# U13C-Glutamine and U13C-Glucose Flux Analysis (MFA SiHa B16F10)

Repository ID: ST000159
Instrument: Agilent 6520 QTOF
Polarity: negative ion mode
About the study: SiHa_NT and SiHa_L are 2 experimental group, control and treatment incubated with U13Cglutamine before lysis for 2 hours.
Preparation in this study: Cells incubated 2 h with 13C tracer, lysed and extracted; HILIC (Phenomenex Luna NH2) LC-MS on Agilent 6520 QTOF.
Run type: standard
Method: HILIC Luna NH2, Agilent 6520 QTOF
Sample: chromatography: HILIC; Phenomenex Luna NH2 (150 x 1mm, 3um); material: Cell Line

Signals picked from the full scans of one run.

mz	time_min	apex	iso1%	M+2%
209.069	5.76	2.2e3	-	-
313.038	5.76	1.3e3	-	-
345.090	5.78	1.5e3	-	-
210.931	5.78	1.2e3	-	-
220.068	5.78	1.1e3	-	-
274.053	5.83	2.0e3	-	-
263.107	5.83	1.3e3	-	-
248.046	5.83	1.2e3	-	-
351.096	5.83	1.0e3	-	-
253.071	5.86	9.6e2	-	-
312.987	5.88	1.7e3	-	-
284.268	5.88	1.1e3	-	-
273.098	5.88	1.1e3	-	-
210.933	5.88	1.0e3	-	-
257.925	5.88	9.6e2	-	-
327.032	5.91	1.2e3	-	-
465.165	5.93	1.7e3	-	-
192.070	5.93	1.5e3	-	-
209.071	5.95	1.9e3	-	-
334.143	5.95	1.8e3	-	-
310.902	5.95	1.7e3	-	-
120.037	5.95	1.2e3	-	-
194.056	5.95	1.0e3	-	-
325.031	6.01	2.5e3	-	-
409.238	6.01	1.2e3	-	-
290.066	6.01	1.2e3	-	-
352.855	6.01	9.7e2	-	-
356.997	6.03	1.8e3	-	-
225.081	6.05	1.3e3	-	-
263.048	6.05	1.1e3	-	-
212.080	6.08	1.3e3	-	-
135.033	6.11	1.6e3	-	-
263.103	6.13	1.1e3	-	-
465.170	6.15	1.7e3	44	-
310.904	6.18	1.2e3	-	-
234.078	6.20	1.0e3	-	-
212.075	6.21	1.0e3	-	-
129.093	6.25	9.6e2	-	-
349.078	6.26	1.1e3	-	-
61.990	6.30	1.3e3	-	-
186.973	6.33	1.4e3	-	-
263.106	6.33	9.7e2	-	-
465.161	6.40	1.7e3	-	-
335.899	6.40	9.8e2	-	-
332.270	6.41	1.3e3	-	-
291.101	6.43	2.1e3	-	-
273.100	6.43	9.5e2	-	-
253.021	6.46	2.4e3	28	-
335.903	6.46	1.1e3	-	-
249.035	6.48	2.3e3	-	-
312.988	6.48	1.5e3	-	-
345.086	6.51	1.2e3	-	-
235.181	6.53	1.0e3	-	-
245.043	6.53	1.0e3	-	-
330.993	6.55	1.1e3	-	-
195.904	6.55	1.0e3	-	-
263.103	6.56	1.1e3	-	-
262.071	6.56	1.1e3	-	-
409.232	6.58	1.3e3	-	-
1041.047	6.60	1.1e3	-	-
120.038	6.60	1.1e3	-	-
210.933	6.61	1.2e3	-	-
288.069	6.63	1.0e3	-	-
290.062	6.65	1.3e3	-	-
599.235	6.66	1.1e3	-	-
352.857	6.68	1.1e3	-	-
443.131	6.70	1.7e3	-	-
297.029	6.70	1.4e3	-	-
330.990	6.70	1.2e3	-	-
353.140	6.71	1.4e3	-	-
277.120	6.75	1.4e3	-	-
442.136	6.78	1.1e3	-	-
318.149	6.81	1.3e3	-	-
263.108	6.81	1.1e3	-	-
263.104	6.83	1.2e3	-	-
288.069	6.85	9.9e2	-	-
195.034	6.86	9.7e2	-	-
345.092	6.88	1.6e3	-	-
465.159	6.88	1.5e3	-	-
212.077	6.88	1.1e3	-	-
345.012	6.91	1.2e3	-	-
327.030	6.91	1.0e3	-	-
248.046	6.93	1.3e3	-	-
465.166	6.95	1.6e3	-	-
599.240	6.96	1.2e3	39	-
274.055	6.98	1.7e3	-	-
380.904	6.98	1.0e3	-	-
263.052	7.00	1.1e3	-	-
335.901	7.01	1.5e3	-	-
233.047	7.03	2.1e3	-	-
157.124	7.03	1.5e3	-	-
234.081	7.03	1.0e3	-	-
370.869	7.03	9.9e2	-	-
406.164	7.05	1.4e3	-	-
176.899	7.05	1.2e3	-	-
263.107	7.05	9.8e2	-	-
339.032	7.05	9.8e2	-	-
286.102	7.06	1.7e3	-	-
202.055	7.06	1.5e3	-	-
120.035	7.06	1.4e3	-	-
